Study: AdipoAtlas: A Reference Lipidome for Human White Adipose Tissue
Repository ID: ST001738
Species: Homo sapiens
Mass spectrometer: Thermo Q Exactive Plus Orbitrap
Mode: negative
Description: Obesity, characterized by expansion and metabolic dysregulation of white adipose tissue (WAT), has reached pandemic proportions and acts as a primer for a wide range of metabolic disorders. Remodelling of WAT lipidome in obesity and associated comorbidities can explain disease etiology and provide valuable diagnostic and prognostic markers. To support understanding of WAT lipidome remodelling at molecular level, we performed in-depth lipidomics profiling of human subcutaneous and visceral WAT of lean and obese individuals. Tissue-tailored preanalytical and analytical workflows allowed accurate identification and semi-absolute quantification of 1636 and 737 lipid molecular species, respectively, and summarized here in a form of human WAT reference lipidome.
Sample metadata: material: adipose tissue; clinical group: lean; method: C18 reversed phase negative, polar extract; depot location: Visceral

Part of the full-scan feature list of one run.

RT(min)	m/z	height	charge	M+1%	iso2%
27.67	328.880	4.6e5	1	8	63
27.67	250.824	2.6e5	-	-	-
27.67	414.839	2.3e5	-	-	-
27.67	252.822	2.3e5	-	-	-
27.67	482.827	7.8e4	-	-	-
27.67	221.025	6.3e4	-	-	-
27.67	398.864	5.0e4	-	-	-
27.67	802.714	4.2e4	-	-	-
27.67	657.782	3.9e4	-	-	-
27.67	284.891	3.7e4	-	-	-
27.67	243.856	3.3e4	-	-	-
27.68	206.834	1.0e6	-	-	-
27.68	208.832	8.9e5	-	-	-
27.68	166.839	4.2e5	-	-	-
27.68	210.829	2.8e5	-	-	-
27.68	156.930	2.4e5	-	-	-
27.68	458.838	1.8e5	-	-	-
27.68	260.853	1.7e5	-	-	-
27.68	212.827	7.4e4	-	-	-
27.68	462.834	6.6e4	-	-	-
27.68	587.797	6.4e4	-	-	-
27.68	486.785	5.8e4	-	-	-
27.68	594.813	4.9e4	-	-	-
27.68	528.822	4.9e4	-	-	-
27.68	568.763	4.7e4	-	-	-
27.68	278.880	4.5e4	-	-	-
27.68	152.962	4.0e4	-	-	-
27.68	334.837	3.4e4	-	-	-
27.68	634.753	3.3e4	-	-	-
27.68	550.753	3.2e4	-	-	-
27.68	154.933	3.8e5	-	-	-
27.68	110.943	3.1e5	-	-	-
27.68	238.893	3.1e5	-	-	-
27.68	176.869	2.8e5	-	-	-
27.68	114.939	1.3e5	-	-	-
27.68	240.892	1.3e5	-	-	-
27.68	436.808	8.3e4	-	-	-
27.68	264.849	4.3e4	-	-	-
27.68	314.900	4.0e4	-	-	-
27.68	400.864	4.0e4	-	-	-
27.68	354.844	3.9e4	-	-	-
27.68	352.847	3.8e4	-	-	-
27.69	142.896	3.2e5	-	-	-
27.69	112.940	2.0e5	-	-	-
27.69	220.859	1.7e5	-	-	-
27.69	655.784	8.0e4	-	-	-
27.69	440.803	6.0e4	-	-	-
27.69	368.851	5.9e4	-	-	-
27.70	174.871	1.1e6	-	-	-
27.70	132.879	2.6e5	-	-	-
27.70	158.928	1.6e5	-	-	-
27.70	262.851	1.6e5	-	-	-
27.70	200.919	1.5e5	1	18	65
27.70	168.838	1.4e5	-	-	-
27.70	396.868	9.4e4	-	-	-
27.70	593.814	8.3e4	-	-	-
27.70	438.805	7.7e4	-	-	-
27.70	527.824	7.3e4	-	-	-
27.70	633.754	5.1e4	-	-	-
27.70	157.931	4.0e4	-	-	-
27.70	356.842	3.9e4	-	-	-
27.70	566.766	3.8e4	-	-	-
27.70	374.837	3.8e4	-	-	-
27.70	376.835	3.5e4	-	-	-
27.71	130.881	1.1e6	-	-	-
27.71	216.863	7.8e5	1	3	85
27.71	102.902	3.8e5	-	-	-
27.71	198.923	2.6e5	-	-	-
27.71	284.881	1.5e5	-	-	-
27.71	350.871	1.4e5	-	-	-
27.71	525.826	1.4e5	-	-	-
27.71	189.863	6.0e4	-	-	-
27.71	420.796	4.9e4	-	-	-
27.71	450.844	4.8e4	-	-	-
27.71	567.764	3.8e4	-	-	-
27.71	326.849	3.6e4	-	-	-
27.71	266.910	3.4e4	-	-	-
27.71	276.012	3.3e4	-	-	-
27.72	282.883	3.5e5	-	-	-
27.72	437.806	5.8e4	-	-	-
27.72	191.861	5.6e4	-	-	-
27.72	222.899	5.5e4	-	-	-
27.72	595.812	4.1e4	-	-	-
27.73	176.923	1.8e5	-	-	-
27.73	549.793	4.6e4	-	-	-
27.73	553.788	3.8e4	-	-	-
27.74	249.978	1.2e5	-	-	-
27.74	329.879	1.2e5	-	-	-
27.74	457.839	8.0e4	-	-	-
27.74	199.921	5.4e4	-	-	-
27.74	463.795	3.5e4	-	-	-
27.74	288.840	1.1e5	-	-	-
27.74	551.790	4.3e4	-	-	-
27.74	454.809	4.0e4	-	-	-
27.74	531.783	3.6e4	-	-	-
27.75	435.808	7.3e4	-	-	-
27.75	126.867	5.6e4	-	-	-
27.75	330.838	4.3e4	-	-	-
27.75	452.811	3.9e4	-	-	-
27.75	459.837	3.8e4	-	-	-
27.75	565.766	3.7e4	-	-	-
27.76	152.925	9.4e5	-	-	-
27.76	154.924	4.5e5	-	-	-
27.76	125.926	2.0e5	-	-	-
27.76	153.933	1.4e5	-	-	-
27.76	223.824	1.2e5	-	-	-
27.76	397.866	9.4e4	-	-	-
27.76	503.796	8.8e4	-	-	-
27.76	178.921	8.2e4	-	-	-
27.76	505.794	7.7e4	-	-	-
27.76	290.838	5.2e4	-	-	-
27.76	328.840	4.6e4	-	-	-
27.76	635.752	4.4e4	-	-	-
27.76	283.891	3.2e4	-	-	-
27.77	327.881	2.7e5	-	-	-
27.77	333.837	9.7e4	-	-	-
27.78	163.882	4.3e4	-	-	-
27.79	197.923	1.2e5	-	-	-
27.79	155.931	7.2e4	-	-	-
27.80	395.868	2.1e5	-	-	-
27.80	160.897	7.5e4	-	-	-
27.80	127.924	9.2e4	-	-	-
27.80	352.869	6.8e4	-	-	-
27.80	169.916	4.5e4	-	-	-
27.80	548.793	4.1e4	-	-	-
27.80	105.936	3.6e4	-	-	-
27.81	159.887	2.3e5	-	-	-
27.81	225.822	9.7e4	-	-	-
27.81	401.825	5.4e4	-	-	-
27.81	469.812	3.8e4	-	-	-
27.81	266.809	3.7e4	-	-	-
27.81	227.820	3.6e4	-	-	-
27.81	188.868	3.4e4	-	-	-
27.82	463.856	9.5e4	-	-	-
27.82	205.878	4.6e4	-	-	-
27.82	550.791	4.1e4	-	-	-
27.82	335.836	3.8e4	-	-	-
27.82	268.807	3.6e4	-	-	-
27.84	100.905	7.3e5	-	-	-
27.84	142.896	3.2e5	-	-	-
27.87	203.879	9.8e4	-	-	-
27.87	161.884	5.4e4	-	-	-
27.87	161.888	4.2e4	-	-	-
27.88	259.783	4.8e4	-	-	-
27.88	174.960	3.5e4	-	-	-
27.89	159.889	8.5e4	-	-	-
27.89	356.827	6.3e4	-	-	-
27.89	162.896	3.2e4	-	-	-
27.90	186.906	3.3e4	-	-	-
27.91	210.884	8.6e4	-	-	-
27.91	112.940	6.6e4	-	-	-
27.92	162.844	9.8e5	-	-	-
27.92	220.913	8.7e4	-	-	-
27.93	265.910	3.6e4	-	-	-
27.95	226.869	7.5e4	-	-	-
27.96	182.879	3.4e4	-	-	-
27.97	100.904	4.9e5	-	-	-
27.99	294.857	3.5e4	-	-	-
28.00	161.885	9.1e4	-	-	-
28.00	222.911	3.9e4	-	-	-
28.00	424.815	3.9e4	-	-	-
28.01	257.785	4.4e4	-	-	-
28.04	272.899	5.4e4	-	-	-
28.04	465.854	4.6e4	-	-	-
28.04	205.878	3.6e4	-	-	-
28.05	194.927	3.6e4	-	-	-
28.10	335.896	5.6e4	-	-	-
28.10	271.867	3.3e4	-	-	-
28.12	339.854	3.5e4	-	-	-
28.14	164.842	3.7e5	-	-	-
28.14	401.885	4.9e4	-	-	-
28.14	232.766	3.6e4	-	-	-
28.17	164.842	3.3e5	-	-	-
28.19	100.905	5.6e5	-	-	-
28.19	142.896	2.7e5	-	-	-
28.24	334.658	1.2e5	-	-	-
28.25	108.935	1.1e6	-	-	-
28.26	333.898	1.1e5	-	-	-
28.27	100.905	5.3e5	-	-	-
28.27	216.909	8.7e4	-	-	-
28.35	100.905	4.9e5	-	-	-
28.37	236.759	3.5e5	-	-	-
28.38	530.455	3.5e4	-	-	-
28.40	288.900	5.1e4	-	-	-
28.41	112.986	1.0e6	-	-	-
28.44	100.905	4.3e5	-	-	-
28.50	100.904	3.0e5	-	-	-
28.51	112.986	1.0e6	-	-	-
28.56	112.986	1.1e6	-	-	-
28.57	202.798	3.4e4	-	-	-
28.63	100.904	2.7e5	-	-	-
28.64	164.842	9.1e4	-	-	-
28.71	112.986	1.1e6	-	-	-
28.77	164.842	6.5e4	-	-	-
28.81	112.986	1.1e6	-	-	-
28.87	112.986	1.1e6	-	-	-
28.88	164.842	5.4e4	-	-	-
28.95	112.986	1.1e6	-	-	-
28.96	164.842	5.0e4	-	-	-
28.97	112.986	1.1e6	-	-	-
